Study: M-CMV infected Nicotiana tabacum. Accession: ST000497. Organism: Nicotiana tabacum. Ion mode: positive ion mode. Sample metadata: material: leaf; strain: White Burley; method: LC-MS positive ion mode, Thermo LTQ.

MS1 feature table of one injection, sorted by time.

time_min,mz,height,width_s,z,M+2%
4.20,828.5,9.0e3,3,-,-
4.20,640.5,8.8e3,3,-,-
4.21,347.3,2.6e4,2,-,-
4.21,368.3,2.3e4,2,-,-
4.21,115.0,2.0e4,60,-,-
4.21,367.4,1.0e4,4,-,-
4.21,369.3,9.9e3,3,-,-
4.21,365.4,8.7e3,4,-,-
4.21,633.9,8.7e3,3,-,-
4.21,402.1,5.0e4,2,1,-
4.21,226.0,4.3e4,2,-,-
4.22,218.1,2.4e4,3,-,-
4.22,536.3,2.1e4,3,-,-
4.23,254.2,2.2e4,4,-,-
4.23,240.3,2.0e4,3,-,-
4.23,489.5,1.3e4,4,-,-
4.23,333.3,1.2e4,2,-,-
4.23,432.4,1.0e4,3,-,-
4.23,193.2,2.1e4,3,-,-
4.23,522.4,2.0e4,3,-,-
4.23,523.3,2.0e4,3,-,-
4.23,459.5,1.9e4,3,1,-
4.23,361.4,1.6e4,2,-,-
4.23,356.2,1.4e4,2,-,-
4.23,328.3,8.7e3,12,-,-
4.24,390.2,4.3e4,2,-,-
4.24,187.1,3.8e4,2,-,-
4.24,250.1,3.8e4,2,-,-
4.24,395.4,2.3e4,2,-,-
4.24,389.4,2.3e4,2,-,-
4.24,255.2,1.6e4,3,-,-
4.24,327.3,1.4e4,3,-,-
4.24,362.3,1.2e4,4,-,-
4.24,454.2,1.2e4,9,-,-
4.24,376.3,1.1e4,3,-,-
4.24,463.2,8.6e3,12,-,-
4.25,309.2,2.7e4,3,-,-
4.25,344.3,1.3e4,4,-,-
4.26,260.2,1.9e4,2,-,-
4.26,554.4,2.9e4,2,1,-
4.26,238.1,2.4e4,3,-,-
4.26,821.4,1.4e4,5,-,-
4.26,125.0,1.4e4,108,-,-
4.27,559.5,1.8e4,3,1,-
4.27,537.2,1.3e4,3,-,-
4.27,317.3,9.7e3,5,-,-
4.28,237.2,3.6e4,2,-,-
4.28,406.3,1.5e4,3,-,-
4.28,424.3,1.2e4,2,-,-
4.28,346.4,1.1e4,4,-,-
4.28,433.5,2.9e4,2,-,-
4.28,418.2,9.2e3,4,-,-
4.29,492.3,2.8e4,2,-,-
4.29,514.5,1.6e4,2,1,-
4.29,104.0,1.5e4,24,-,-
4.29,685.3,1.2e4,3,-,-
4.30,807.4,1.6e4,2,1,-
4.30,294.6,1.1e4,6,-,-
4.30,383.6,8.8e3,3,-,-
4.31,244.3,2.3e4,2,-,-
4.32,525.5,2.2e4,3,1,-
4.32,518.6,9.4e3,4,-,-
4.32,519.3,9.3e3,8,-,-
4.33,405.3,3.2e4,2,-,-
4.33,208.1,3.1e4,2,-,-
4.33,413.4,2.5e4,2,-,-
4.33,371.6,2.3e4,1,-,-
4.33,390.3,2.3e4,3,-,-
4.33,226.1,2.2e4,2,-,-
4.33,139.1,1.9e4,60,-,-
4.33,335.4,1.9e4,2,-,-
4.33,520.2,1.7e4,2,-,-
4.33,406.3,1.6e4,2,-,-
4.33,471.4,1.2e4,2,-,-
4.33,389.4,1.2e4,3,-,-
4.33,856.0,1.1e4,2,-,-
4.33,427.4,9.3e3,2,-,-
4.33,861.6,8.8e3,3,-,-
4.33,334.4,4.8e4,2,-,-
4.33,300.4,1.8e4,3,-,-
4.33,408.2,1.4e4,3,-,-
4.33,404.4,1.4e4,3,-,-
4.33,265.3,8.9e3,6,-,-
4.34,493.3,3.5e4,2,1,15
4.34,243.2,1.0e4,4,-,-
4.34,315.3,9.2e3,5,-,-
4.35,488.3,4.4e4,3,1,-
4.35,178.1,1.3e4,5,-,-
4.35,487.5,9.7e3,4,-,-
4.35,761.2,9.2e3,3,-,-
4.36,578.8,2.5e4,3,-,-
4.36,330.3,2.3e4,2,-,-
4.36,173.1,2.2e4,6,-,-
4.36,378.4,1.8e4,4,-,-
4.36,691.0,1.6e4,3,-,-
4.36,318.2,1.5e4,4,-,-
4.36,331.3,1.4e4,3,-,-
4.36,351.4,1.3e4,4,-,-
4.36,323.3,1.3e4,7,-,-
4.36,589.6,1.2e4,3,-,-
